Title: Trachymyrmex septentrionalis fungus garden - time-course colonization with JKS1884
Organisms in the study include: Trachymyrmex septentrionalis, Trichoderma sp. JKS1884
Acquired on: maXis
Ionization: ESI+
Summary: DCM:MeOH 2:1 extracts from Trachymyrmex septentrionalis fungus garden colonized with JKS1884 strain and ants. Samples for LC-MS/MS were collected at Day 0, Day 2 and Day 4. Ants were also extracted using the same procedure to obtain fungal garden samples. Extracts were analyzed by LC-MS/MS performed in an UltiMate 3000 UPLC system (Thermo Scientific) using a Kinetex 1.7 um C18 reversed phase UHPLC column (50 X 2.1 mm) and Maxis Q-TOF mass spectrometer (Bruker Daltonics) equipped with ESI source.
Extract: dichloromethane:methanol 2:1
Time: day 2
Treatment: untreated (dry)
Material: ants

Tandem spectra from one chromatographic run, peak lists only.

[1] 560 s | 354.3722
354.3719(1.00)
352.3533(0.03)
312.3612(0.03)
186.1817(0.03)
141.0827(0.01)
110.1003(0.01)
97.1076(0.01)

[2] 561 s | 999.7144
999.7158(0.44)
913.6272(0.31)
912.6331(0.57)
911.6236(1.00)
894.6255(0.28)
893.6213(0.24)
851.5773(0.22)
824.5381(0.20)
823.5394(0.36)
783.4954(0.20)
782.4837(0.49)
781.4937(0.99)
764.4763(0.30)
763.4824(0.23)
757.4875(0.23)
751.4771(0.21)
741.4904(0.23)
739.4893(0.36)
717.4600(0.27)
670.4218(0.20)
669.3936(0.54)
667.4470(0.21)
641.3730(0.29)
630.3655(0.49)
629.3672(0.54)
599.3540(0.28)
579.3574(0.22)
557.3505(0.26)
545.2717(0.20)
445.2581(0.20)
433.2562(0.22)
405.2272(0.20)
335.2180(0.45)
265.1421(0.27)
251.1269(0.31)
181.0513(0.22)

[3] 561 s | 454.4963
452.5201(0.16)
301.3300(0.21)
300.3246(1.00)
282.3146(0.04)

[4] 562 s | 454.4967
452.5171(0.13)
301.3332(0.14)
300.3253(1.00)

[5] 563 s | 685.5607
685.5602(1.00)
666.6489(0.02)
627.5176(0.03)
593.4652(0.02)
548.5294(0.02)
461.3556(0.02)
437.3444(0.02)
420.2879(0.02)
389.2532(0.02)
364.3326(0.02)
359.2494(0.02)
352.2162(0.02)
341.2592(0.02)
328.2085(0.02)
325.2495(0.02)
313.2171(0.02)
310.3242(0.03)
307.0698(0.03)
301.2931(0.02)
300.2877(0.03)
282.2752(0.12)
259.2076(0.03)
236.2533(0.02)
212.1641(0.02)
208.1988(0.02)
180.1487(0.03)
178.1244(0.02)
173.1396(0.03)
151.1508(0.02)
141.1337(0.02)
138.1296(0.02)
133.0980(0.02)
125.1004(0.02)
123.0822(0.02)

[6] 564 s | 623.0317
623.0333(0.98)
620.7068(0.11)
558.0155(0.39)
541.0172(0.08)
540.0069(1.00)
478.9758(0.06)
477.9878(0.45)
475.9925(0.25)
457.9787(0.11)
455.9888(0.19)
416.9675(0.04)
415.9692(0.11)
413.9751(0.14)
395.9651(0.04)
393.9706(0.22)
391.9730(0.05)
353.9535(0.06)
351.9597(0.06)
349.9658(0.05)
331.9552(0.15)
309.9478(0.04)
291.9385(0.07)
290.9256(0.05)
289.9399(0.06)

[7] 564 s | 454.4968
452.5178(0.15)
301.3290(0.23)
300.3251(1.00)
300.2800(0.05)
282.3147(0.06)

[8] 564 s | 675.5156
675.5192(0.11)
673.5405(0.09)
657.4962(0.09)
545.3835(0.07)
533.3934(0.08)
504.3670(0.09)
503.3652(0.09)
462.3173(0.07)
434.3014(0.11)
433.2860(0.25)
421.2893(0.08)
420.2808(0.39)
363.2176(0.09)
352.2161(0.08)
341.2885(0.08)
337.2234(0.09)
335.1800(0.21)
321.1615(0.13)
319.2301(0.12)
311.2539(0.07)
307.1497(0.10)
293.2097(0.08)
293.1373(0.07)
281.1406(0.08)
277.2161(0.08)
267.1172(0.26)
223.1271(0.34)
211.0581(0.34)
207.0991(0.13)
206.1397(0.06)
198.0519(0.15)
195.1071(0.09)
184.0734(1.00)
139.0387(0.09)
109.1097(0.06)
107.0896(0.07)

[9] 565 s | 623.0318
623.0325(0.91)
620.7069(0.15)
558.0179(0.29)
541.0049(0.10)
540.0059(1.00)
477.9886(0.42)
475.9914(0.22)
457.9834(0.05)
455.9889(0.17)
415.9731(0.18)
413.9771(0.16)
393.9705(0.19)
373.9607(0.05)
353.9565(0.05)
352.9430(0.04)
351.9626(0.08)
331.9541(0.11)
329.9576(0.05)
300.3257(0.07)
290.9225(0.05)
289.9449(0.07)

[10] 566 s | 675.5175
675.5139(0.15)
673.4915(0.04)
672.5443(0.07)
615.5648(0.05)
546.3901(0.17)
545.3824(0.43)
545.3159(0.05)
533.3741(0.04)
527.2543(0.04)
461.3286(0.05)
453.2137(0.05)
433.2831(0.08)
431.2747(0.04)
420.2860(0.07)
364.1840(0.04)
361.2744(0.08)
356.3885(0.08)
339.2992(0.05)
337.2477(0.05)
329.2068(0.04)
319.2462(0.04)
277.2213(0.06)
273.1479(0.05)
267.1191(0.12)
263.1224(0.06)
223.1322(0.12)
222.1345(0.05)
213.1724(0.05)
212.0653(0.06)
211.0653(0.05)
207.0978(0.12)
195.1024(0.04)
184.0737(1.00)
153.0625(0.04)
152.0732(0.05)
120.0951(0.05)

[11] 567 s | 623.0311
623.0311(0.96)
620.7073(0.16)
602.0214(0.05)
558.0175(0.35)
541.0074(0.13)
540.0027(1.00)
478.9919(0.04)
477.9882(0.39)
476.9941(0.04)
475.9937(0.21)
457.9821(0.05)
455.9848(0.22)
415.9696(0.12)
413.9769(0.15)
393.9709(0.20)
391.9712(0.04)
353.9551(0.04)
351.9636(0.07)
333.9489(0.04)
331.9532(0.10)
329.9594(0.05)
309.9507(0.07)
300.3282(0.04)
291.9369(0.06)
289.9418(0.08)
269.9341(0.04)

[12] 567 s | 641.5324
641.5306(1.00)
639.3121(0.02)
638.5213(0.02)
475.5120(0.02)
415.3025(0.02)
333.2043(0.02)
328.3366(0.03)
327.3322(0.02)
317.2175(0.02)
316.3127(0.02)
310.3092(0.07)
309.3194(0.04)
307.1847(0.02)
300.3001(0.02)
299.3148(0.02)
285.1848(0.03)
245.2249(0.02)
237.1156(0.02)
203.1702(0.02)
195.1009(0.02)
179.1928(0.03)
123.1190(0.02)
95.0901(0.03)
